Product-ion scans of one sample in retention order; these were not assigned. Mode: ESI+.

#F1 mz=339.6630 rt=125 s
84.044|18;
110.070|30;
130.048|15;
134.075|20;
165.077|15;
180.076|27;
190.059|38;
207.088|20;
218.058|19;
235.082|100;
236.084|14;
294.118|14;
304.101|36;
322.116|36

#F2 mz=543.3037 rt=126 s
130.051|15;
147.076|29;
168.076|15;
186.086|24;
212.101|21;
216.093|18;
217.083|16;
227.102|17;
230.115|13;
244.128|100;
245.132|13;
299.168|19;
313.147|13;
331.160|42

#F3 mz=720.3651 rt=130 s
110.071|15;
235.117|14;
253.128|25;
267.114|19;
295.111|19;
331.161|19;
392.159|26;
428.211|100;
429.217|16;
450.231|29;
577.307|20;
605.300|46;
606.302|16;
720.364|80

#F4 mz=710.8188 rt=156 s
157.097|15;
185.092|26;
196.059|6;
213.089|6;
217.134|14;
235.092|16;
244.164|24;
245.126|5;
277.084|14;
314.135|8;
332.144|100;
333.147|15;
488.284|12;
700.363|11

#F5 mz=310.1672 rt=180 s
84.082|11;
104.053|21;
120.080|31;
129.102|21;
130.086|22;
147.112|38;
181.076|100;
217.134|35;
218.139|11;
226.155|16;
244.165|86;
245.169|12;
262.099|16;
300.170|11

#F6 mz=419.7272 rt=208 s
120.081|14;
127.087|18;
133.061|12;
155.082|100;
183.150|75;
213.087|36;
217.134|66;
230.114|97;
240.170|25;
245.128|39;
252.135|34;
337.223|49;
365.218|17;
399.203|26

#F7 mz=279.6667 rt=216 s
98.062|8;
103.054|14;
120.081|100;
121.083|8;
126.054|6;
149.024|5;
169.133|8;
171.149|43;
172.151|7;
182.115|12;
183.122|4;
195.110|7;
199.142|12;
263.137|11

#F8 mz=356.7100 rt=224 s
141.102|45;
152.083|36;
153.104|96;
155.083|27;
180.076|42;
181.097|60;
183.124|30;
195.124|31;
197.102|45;
198.123|39;
217.134|48;
223.118|41;
229.154|36;
240.145|100

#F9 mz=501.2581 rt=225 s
120.082|14;
136.076|17;
155.081|41;
183.149|39;
213.086|35;
217.133|14;
230.113|100;
231.117|17;
233.128|20;
245.128|18;
252.134|16;
261.124|17;
337.223|24;
365.218|15

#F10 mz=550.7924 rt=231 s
136.076|26;
155.082|34;
183.149|36;
213.087|22;
217.133|27;
230.113|100;
231.115|11;
235.144|18;
240.171|12;
245.127|15;
252.134|18;
263.138|11;
337.222|38;
365.218|21

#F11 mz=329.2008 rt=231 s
96.083|13;
120.080|44;
122.069|11;
146.096|27;
148.080|12;
169.134|18;
171.149|100;
172.154|15;
197.126|23;
199.144|81;
243.149|31;
252.205|11;
263.138|29;
296.195|17

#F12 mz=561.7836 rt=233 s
136.075|100;
137.080|14;
183.149|18;
217.134|48;
230.113|48;
235.144|53;
245.128|18;
263.138|31;
264.140|15;
337.220|18;
360.191|21;
361.194|16;
365.216|13;
527.294|12

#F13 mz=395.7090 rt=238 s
110.072|21;
116.072|17;
120.081|44;
127.085|16;
136.076|100;
147.045|16;
155.082|40;
185.070|22;
217.133|34;
218.135|27;
229.154|41;
233.132|41;
245.127|57;
261.121|43

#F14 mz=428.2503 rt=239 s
130.065|71;
155.062|15;
169.075|32;
169.135|36;
171.112|34;
197.127|57;
199.107|54;
225.137|22;
263.138|44;
296.194|30;
298.176|100;
299.180|16;
314.149|26;
397.244|42

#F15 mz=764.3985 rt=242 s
147.076|19;
155.082|6;
183.149|7;
217.131|15;
227.101|9;
229.151|9;
235.144|6;
244.129|100;
245.131|17;
263.137|7;
326.206|13;
337.222|14;
365.216|12;
656.323|12

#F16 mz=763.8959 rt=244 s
136.073|7;
147.076|19;
183.148|10;
217.134|9;
227.102|8;
229.155|7;
244.129|100;
245.130|21;
326.204|8;
337.223|13;
360.192|10;
365.217|17;
609.338|7;
656.323|11

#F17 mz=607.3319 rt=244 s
136.076|15;
155.082|23;
183.149|18;
185.164|15;
213.086|13;
213.158|22;
217.133|18;
230.113|100;
231.115|12;
245.126|12;
252.132|11;
337.222|27;
365.217|17;
594.323|11

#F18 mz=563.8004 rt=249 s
155.082|33;
162.091|46;
183.148|32;
213.085|33;
217.133|34;
230.112|100;
231.113|31;
240.168|21;
245.126|21;
252.135|24;
261.158|75;
289.154|52;
337.221|50;
365.215|20

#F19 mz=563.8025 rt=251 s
155.079|80;
162.092|62;
183.148|73;
215.137|52;
227.099|57;
230.115|100;
231.105|49;
245.127|98;
252.130|45;
261.159|65;
289.156|59;
337.220|65;
365.214|55;
453.178|53

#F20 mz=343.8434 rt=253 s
84.081|27;
107.047|43;
110.071|100;
111.078|32;
120.079|29;
147.113|44;
167.059|38;
168.062|44;
186.075|31;
231.123|28;
240.124|33;
244.162|31;
274.152|27;
285.110|27

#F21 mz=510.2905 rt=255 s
116.070|66;
135.057|28;
147.078|31;
157.099|38;
183.146|40;
229.152|70;
239.136|37;
254.103|30;
254.153|32;
282.143|100;
283.133|48;
308.150|30;
335.148|36;
507.278|32

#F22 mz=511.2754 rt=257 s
116.072|45;
129.105|27;
169.071|32;
183.148|31;
211.145|36;
229.152|53;
239.143|37;
254.089|24;
255.130|24;
282.141|44;
283.130|100;
285.118|27;
335.148|26;
449.187|25

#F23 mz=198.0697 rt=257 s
129.060|13;
130.064|11;
141.053|10;
141.134|12;
153.059|14;
154.065|40;
155.067|14;
169.077|21;
170.081|18;
173.028|19;
181.076|82;
182.082|100;
183.082|23;
186.037|17

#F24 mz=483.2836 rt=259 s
136.076|100;
170.045|24;
187.071|23;
191.145|17;
202.084|15;
204.096|18;
237.121|15;
254.259|14;
256.238|93;
257.241|21;
355.271|23;
381.282|45;
470.368|60;
471.368|30

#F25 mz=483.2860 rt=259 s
124.037|13;
136.075|100;
137.078|13;
145.060|15;
170.045|17;
256.237|69;
297.260|16;
355.308|13;
381.284|38;
382.276|13;
399.296|14;
426.335|12;
470.369|52;
471.371|18

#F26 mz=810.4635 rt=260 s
126.055|4;
195.111|5;
200.138|8;
228.135|5;
263.138|46;
264.141|11;
308.195|5;
360.191|100;
361.193|32;
537.300|4;
638.351|8;
639.349|4

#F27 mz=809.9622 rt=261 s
200.139|7;
228.133|4;
263.138|47;
264.139|8;
308.198|5;
360.190|100;
361.193|25;
362.199|5;
537.301|5;
638.348|10

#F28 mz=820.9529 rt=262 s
147.075|13;
183.154|12;
195.116|13;
200.137|39;
244.129|22;
263.136|49;
264.141|18;
360.189|100;
361.194|37;
457.204|14;
707.387|25;
707.889|37;
708.388|28;
793.418|16

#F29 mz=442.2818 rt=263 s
129.103|19;
167.056|14;
185.070|21;
195.056|16;
211.140|15;
213.068|16;
228.206|100;
229.207|21;
250.135|16;
252.077|41;
252.203|24;
256.236|25;
268.107|40;
353.254|37

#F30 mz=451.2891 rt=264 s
124.039|13;
170.045|26;
187.072|14;
191.146|13;
239.210|14;
254.257|16;
256.237|100;
257.240|13;
297.263|17;
355.270|18;
381.285|48;
382.282|13;
399.296|17;
426.342|13

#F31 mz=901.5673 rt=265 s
155.080|2;
183.149|2;
229.152|3;
230.111|3;
256.238|4;
283.111|2;
326.206|3;
364.258|2;
458.227|2;
463.323|3;
464.329|3;
551.245|3;
858.521|2;
901.569|100

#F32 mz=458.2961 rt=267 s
113.070|20;
116.071|25;
119.079|17;
120.077|24;
200.101|31;
201.088|27;
239.211|25;
256.236|100;
257.241|24;
270.214|20;
355.275|27;
364.248|24;
381.283|36;
382.314|17

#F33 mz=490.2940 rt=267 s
124.038|17;
136.076|62;
184.062|14;
201.088|15;
229.156|12;
235.143|13;
254.255|13;
256.238|100;
257.240|19;
280.240|11;
297.265|11;
381.285|19;
470.372|36;
471.375|12

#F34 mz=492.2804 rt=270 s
136.076|7;
256.238|100;
257.241|16;
381.286|6;
392.731|4;
456.761|10;
483.275|4;
492.280|26

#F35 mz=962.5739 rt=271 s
256.238|64;
257.240|12;
706.341|4;
943.560|6;
944.558|4;
962.576|100

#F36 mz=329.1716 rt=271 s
107.049|47;
136.075|19;
142.062|9;
167.059|29;
185.072|34;
186.020|11;
195.053|16;
213.063|13;
232.096|16;
238.100|11;
256.237|100;
257.241|22;
261.147|11;
282.081|10

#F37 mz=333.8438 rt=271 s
100.042|9;
107.048|23;
132.046|9;
147.038|8;
179.117|9;
239.085|9;
250.098|9;
252.143|9;
254.257|11;
256.237|100;
257.242|15;
259.098|8;
260.084|8;
264.092|9

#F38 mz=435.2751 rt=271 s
168.144|11;
171.147|7;
177.149|8;
191.145|7;
197.127|12;
254.259|11;
256.238|100;
257.241|30;
263.212|7;
280.235|8;
297.264|7;
363.271|10;
381.285|36;
382.285|9

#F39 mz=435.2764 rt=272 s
168.143|9;
171.147|5;
177.147|11;
197.128|12;
202.082|5;
254.258|9;
256.238|100;
257.242|14;
263.209|6;
280.234|8;
297.263|5;
363.272|5;
381.285|32;
382.287|9

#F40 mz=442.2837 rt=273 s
155.118|9;
171.149|9;
191.147|9;
197.130|12;
216.098|8;
228.209|12;
254.258|15;
256.238|100;
257.241|25;
297.266|7;
298.247|7;
363.274|11;
381.284|38;
382.288|9

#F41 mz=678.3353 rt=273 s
116.071|19;
183.149|78;
184.152|16;
211.143|72;
229.153|14;
240.051|10;
258.064|23;
325.140|100;
326.145|31;
326.206|26;
353.134|67;
354.139|22;
450.187|11;
563.276|9

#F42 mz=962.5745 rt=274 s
239.137|2;
256.239|40;
257.241|6;
706.338|2;
943.559|4;
944.557|2;
962.576|100

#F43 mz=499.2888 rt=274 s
136.075|8;
256.238|100;
257.241|16;
381.285|8;
399.740|4;
463.769|11;
464.271|5;
499.287|39

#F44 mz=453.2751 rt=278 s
256.238|100;
257.241|19;
381.285|8;
417.755|7;
453.276|24

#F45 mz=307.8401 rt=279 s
161.067|9;
165.075|10;
179.114|10;
181.025|9;
197.125|19;
199.040|16;
203.137|9;
211.101|8;
218.104|10;
225.147|9;
241.112|9;
254.259|9;
256.237|100;
257.238|23

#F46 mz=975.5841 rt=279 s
89.988|3;
101.073|3;
201.083|2;
202.093|2;
229.157|3;
230.116|4;
256.238|29;
257.239|4;
326.211|3;
360.185|3;
703.349|3;
958.577|3;
973.574|6;
975.585|100

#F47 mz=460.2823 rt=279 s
256.238|100;
257.240|16;
280.144|7;
360.735|4;
381.283|9;
402.756|5;
424.763|11;
451.273|4;
460.282|22

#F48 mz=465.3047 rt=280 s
86.097|13;
124.039|14;
184.060|21;
191.146|15;
201.087|13;
239.212|14;
256.237|100;
257.241|21;
280.143|19;
298.251|12;
355.270|12;
371.301|12;
381.285|44;
399.293|21

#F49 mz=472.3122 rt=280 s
120.080|25;
187.072|11;
214.119|20;
215.102|19;
239.213|12;
255.095|13;
256.237|100;
257.239|12;
297.264|11;
355.270|14;
381.284|39;
382.281|12;
399.295|19;
470.366|48

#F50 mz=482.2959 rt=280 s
86.097|16;
120.081|42;
136.075|25;
200.101|23;
201.088|15;
241.081|12;
249.124|11;
256.237|100;
257.242|18;
355.270|14;
363.271|11;
381.285|37;
382.278|20;
470.369|34

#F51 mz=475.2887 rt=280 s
120.079|37;
187.072|10;
214.117|17;
256.237|100;
257.241|16;
297.264|10;
355.268|15;
355.305|14;
356.272|10;
381.284|35;
382.280|15;
399.296|13;
470.371|49;
471.371|15

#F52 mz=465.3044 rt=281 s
86.096|18;
120.081|11;
124.038|12;
184.058|11;
201.087|14;
218.112|10;
254.259|14;
256.237|100;
257.242|29;
280.142|13;
297.264|24;
355.275|14;
381.284|38;
399.294|18

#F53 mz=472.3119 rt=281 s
119.083|17;
120.081|23;
214.120|32;
216.100|15;
230.114|18;
255.095|16;
256.237|100;
257.240|31;
297.266|15;
355.265|23;
363.275|19;
381.283|58;
382.283|24;
470.368|38

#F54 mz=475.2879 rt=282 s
86.094|9;
120.081|27;
136.076|8;
173.126|9;
187.068|8;
191.146|12;
256.238|100;
257.240|23;
297.264|14;
355.268|12;
381.281|16;
399.292|8;
470.366|19;
471.371|8

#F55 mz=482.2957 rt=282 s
119.048|25;
120.081|23;
136.076|42;
183.112|23;
200.104|26;
201.086|27;
211.145|30;
256.238|100;
257.238|26;
280.234|23;
310.121|24;
355.259|22;
381.283|35;
382.289|45

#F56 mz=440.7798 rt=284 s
156.072|12;
168.146|10;
177.148|18;
191.146|17;
197.124|17;
213.188|11;
216.100|10;
224.100|10;
254.260|13;
256.238|100;
353.284|11;
364.280|10;
381.287|31;
382.280|10

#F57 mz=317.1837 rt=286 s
157.033|6;
181.031|5;
193.096|7;
197.994|5;
201.804|6;
213.105|7;
214.216|9;
225.100|10;
254.258|9;
256.238|100;
257.240|17;
259.097|5;
267.125|6;
312.117|5

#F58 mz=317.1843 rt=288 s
97.068|9;
97.989|8;
109.104|6;
120.081|7;
125.072|7;
170.164|6;
184.179|7;
225.111|7;
227.151|7;
234.112|10;
235.096|7;
254.266|7;
256.238|100;
257.242|27

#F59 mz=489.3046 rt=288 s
120.081|44;
146.095|15;
191.145|8;
214.119|9;
254.259|11;
256.239|100;
257.239|12;
259.179|14;
297.263|8;
298.249|8;
355.278|10;
381.285|19;
470.371|9;
484.381|8

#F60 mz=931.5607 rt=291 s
225.123|1;
256.238|24;
257.242|4;
676.329|2;
913.552|2;
914.549|1;
931.562|100

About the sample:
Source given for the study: environmental samples
MS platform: maXis
Preparation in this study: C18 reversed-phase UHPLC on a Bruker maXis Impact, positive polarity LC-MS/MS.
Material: bacterial isolate
Setting: cave
Study: Cave Bacteria Metabolic Profiling
